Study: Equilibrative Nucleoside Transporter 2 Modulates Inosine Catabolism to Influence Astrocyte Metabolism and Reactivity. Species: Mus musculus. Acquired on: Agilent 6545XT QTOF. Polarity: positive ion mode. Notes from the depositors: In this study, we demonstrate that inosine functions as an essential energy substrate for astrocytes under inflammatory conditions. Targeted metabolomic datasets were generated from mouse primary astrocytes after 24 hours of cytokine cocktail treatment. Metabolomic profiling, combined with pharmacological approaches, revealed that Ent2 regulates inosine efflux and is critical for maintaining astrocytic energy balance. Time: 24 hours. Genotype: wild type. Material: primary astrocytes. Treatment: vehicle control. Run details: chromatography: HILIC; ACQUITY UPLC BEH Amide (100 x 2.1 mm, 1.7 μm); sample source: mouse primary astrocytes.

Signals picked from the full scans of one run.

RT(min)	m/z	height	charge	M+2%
4.54	207.997	7.6e2	-	-
4.54	468.918	6.1e2	-	-
4.54	399.347	3.1e2	-	-
4.55	446.185	7.0e2	-	-
4.55	170.092	2.5e2	-	-
4.56	301.920	4.0e2	-	-
4.57	142.142	7.4e2	-	-
4.57	165.054	4.3e2	-	-
4.58	282.839	6.4e2	-	-
4.58	298.813	6.2e2	-	-
4.58	162.899	6.2e2	-	-
4.58	100.076	4.2e2	-	-
4.58	157.169	3.9e2	-	-
4.58	404.777	3.3e2	-	-
4.59	354.779	5.0e2	-	-
4.59	338.805	4.6e2	-	-
4.60	420.751	3.4e2	-	-
4.62	113.115	9.0e2	-	-
4.63	347.085	5.7e2	-	-
4.63	74.024	5.5e2	-	-
4.63	440.887	3.9e2	-	-
4.63	287.904	2.3e2	-	-
4.64	215.964	8.3e2	-	-
4.64	209.956	6.2e2	-	-
4.64	402.931	4.8e2	-	-
4.64	109.064	3.7e2	-	-
4.65	247.912	1.2e3	-	-
4.65	88.040	6.4e2	-	-
4.65	424.913	4.6e2	-	-
4.65	246.079	2.8e2	-	-
4.66	153.138	5.9e2	-	-
4.66	198.087	4.5e2	-	-
4.66	111.079	4.2e2	-	-
4.67	181.109	1.0e3	-	-
4.67	210.087	9.1e2	-	-
4.67	288.289	2.6e2	-	-
4.71	162.076	8.2e2	-	-
4.72	245.113	6.4e2	-	-
4.72	70.065	6.1e2	-	-
4.72	156.102	9.2e2	-	-
4.72	298.813	7.1e2	-	-
4.72	156.149	6.5e2	-	-
4.73	153.091	2.4e2	-	-
4.74	121.064	3.8e2	-	-
4.74	427.376	2.8e2	-	-
4.75	210.196	3.5e2	-	-
4.76	108.080	3.8e2	-	-
4.76	121.101	3.2e2	-	-
4.77	78.985	2.8e2	-	-
4.77	124.076	4.9e2	-	-
4.78	143.117	3.6e2	-	-
4.78	145.061	3.1e2	-	-
4.79	249.108	6.9e2	-	-
4.80	120.065	5.0e2	-	-
4.80	420.750	4.7e2	-	-
4.81	338.805	6.2e2	-	-
4.81	130.050	4.5e2	-	-
4.81	213.207	4.4e2	-	-
4.81	155.070	2.7e2	-	-
4.82	125.071	3.8e2	-	-
4.85	346.047	6.9e2	-	-
4.85	447.985	3.6e2	-	-
4.85	90.111	3.2e2	-	-
4.86	308.091	6.8e2	-	-
4.86	261.174	4.8e2	-	-
4.86	100.112	4.7e2	-	-
4.86	296.116	3.4e2	-	-
4.87	162.899	5.9e2	-	-
4.87	180.882	3.2e2	-	-
4.87	436.137	3.1e2	-	-
4.87	196.856	5.1e2	-	-
4.88	109.101	4.5e2	-	-
4.88	169.085	3.7e2	-	-
4.90	113.060	3.9e2	-	-
4.90	165.054	3.2e2	-	-
4.94	471.103	6.1e2	-	-
4.94	286.212	5.2e2	-	-
4.94	78.985	4.2e2	-	-
4.94	427.376	3.2e2	-	-
4.96	282.839	7.3e2	-	-
4.96	322.831	4.4e2	-	-
4.97	119.088	2.9e2	-	-
4.97	112.076	4.0e2	-	-
4.97	139.095	2.8e2	-	-
4.98	125.107	1.3e3	-	-
4.98	144.927	1.3e3	-	-
4.98	109.076	5.5e2	-	-
4.98	79.054	4.0e2	-	-
4.98	388.802	3.3e2	-	-
5.00	354.779	4.6e2	-	-
5.01	155.069	3.2e2	-	-
5.02	386.025	7.4e2	-	-
5.02	82.914	5.0e2	-	-
5.02	75.092	3.9e2	-	-
5.02	423.981	3.9e2	-	-
5.02	210.196	3.1e2	-	-
5.02	156.077	3.0e2	-	-
5.02	445.963	2.8e2	-	-
5.02	426.047	1.1e3	-	-
5.02	468.094	9.6e2	-	-
5.02	370.052	6.5e2	-	-
5.02	408.007	4.8e2	-	-
5.02	143.117	4.1e2	-	-
5.02	90.110	3.6e2	-	-
5.02	237.195	2.5e2	-	-
5.03	58.065	1.2e3	-	-
5.03	266.865	4.8e2	-	-
5.03	119.035	4.7e2	-	-
5.05	404.776	4.8e2	-	-
5.05	153.091	3.5e2	-	-
5.05	94.065	3.0e2	-	-
5.06	147.169	8.3e2	-	-
5.06	251.981	4.3e2	-	-
5.09	116.107	1.1e3	-	-
5.09	167.107	6.0e2	-	-
5.09	322.259	5.3e2	-	-
5.09	139.095	3.7e2	-	-
5.10	320.218	5.8e2	-	-
5.11	683.998	7.4e2	-	-
5.11	165.054	4.0e2	-	-
5.11	337.141	2.6e2	-	-
5.11	375.098	1.1e3	-	-
5.11	668.024	1.0e3	-	-
5.11	186.075	5.7e2	-	-
5.11	463.317	5.4e2	-	-
5.11	437.302	5.2e2	-	-
5.11	705.978	4.6e2	-	-
5.11	113.060	4.4e2	-	-
5.11	652.050	4.3e2	-	-
5.11	446.134	4.2e2	-	-
5.11	182.081	3.2e2	-	-
5.11	465.332	3.2e2	-	-
5.12	123.055	9.0e2	-	-
5.12	258.110	7.5e2	-	-
5.12	104.071	6.1e2	-	-
5.12	59.061	6.1e2	-	-
5.12	91.054	4.6e2	-	-
5.12	402.097	4.1e2	-	-
5.12	156.077	3.9e2	-	-
5.12	102.056	3.7e2	-	-
5.12	183.102	3.6e2	-	-
5.12	154.086	2.6e2	-	-
5.13	86.060	9.4e2	-	-
5.13	138.066	7.6e2	-	-
5.13	78.985	6.8e2	-	-
5.13	399.347	6.2e2	-	-
5.13	114.066	3.5e2	-	-
5.13	702.070	3.3e2	-	-
5.13	425.362	2.6e2	-	-
5.14	196.868	8.2e2	-	-
5.14	122.081	6.0e2	-	-
5.15	212.841	9.5e2	-	-
5.15	111.080	4.8e2	-	-
5.16	128.071	4.0e2	-	-
5.16	139.095	2.9e2	-	-
5.16	152.070	3.8e2	-	-
5.18	159.168	1.1e3	-	-
5.18	162.898	4.4e2	-	-
5.18	143.117	3.8e2	-	-
5.18	404.777	3.4e2	-	-
5.18	75.092	3.2e2	-	-
5.19	266.865	4.3e2	-	-
5.19	298.813	4.2e2	-	-
5.19	322.831	3.6e2	-	-
5.19	186.197	3.5e2	-	-
5.19	121.040	2.9e2	-	-
5.20	139.075	4.2e2	-	-
5.21	282.839	4.7e2	-	-
5.21	157.169	3.9e2	-	-
5.21	210.196	3.7e2	-	-
5.21	338.805	3.3e2	-	-
5.21	94.930	3.5e2	-	-
5.21	251.982	2.6e2	-	-
5.22	213.208	4.2e2	-	-
5.23	112.051	1.2e3	-	-
5.23	511.094	9.1e2	-	-
5.23	527.069	7.2e2	-	-
5.23	384.979	7.1e2	-	-
5.23	79.054	4.0e2	-	-
5.23	125.096	3.4e2	-	-
5.23	165.054	2.8e2	-	-
5.24	325.043	7.0e2	-	-
5.24	347.025	5.2e2	-	-
5.24	155.070	3.3e2	-	-
5.24	139.095	2.6e2	-	-
5.25	103.086	4.2e2	-	-
5.25	112.076	3.6e2	-	-
5.26	100.076	3.6e2	-	-
5.26	184.073	7.1e2	-	-
5.26	269.944	4.1e2	-	-
5.26	251.096	3.6e2	-	-
5.27	461.034	1.3e3	-	-
5.27	634.113	1.1e3	-	-
5.27	194.033	1.1e3	-	-
5.27	234.025	9.9e2	-	-
5.27	656.094	6.7e2	-	-
5.27	672.069	6.4e2	-	-
5.27	98.000	5.9e2	-	-
5.27	253.970	4.8e2	-	-
5.27	694.050	4.7e2	-	-
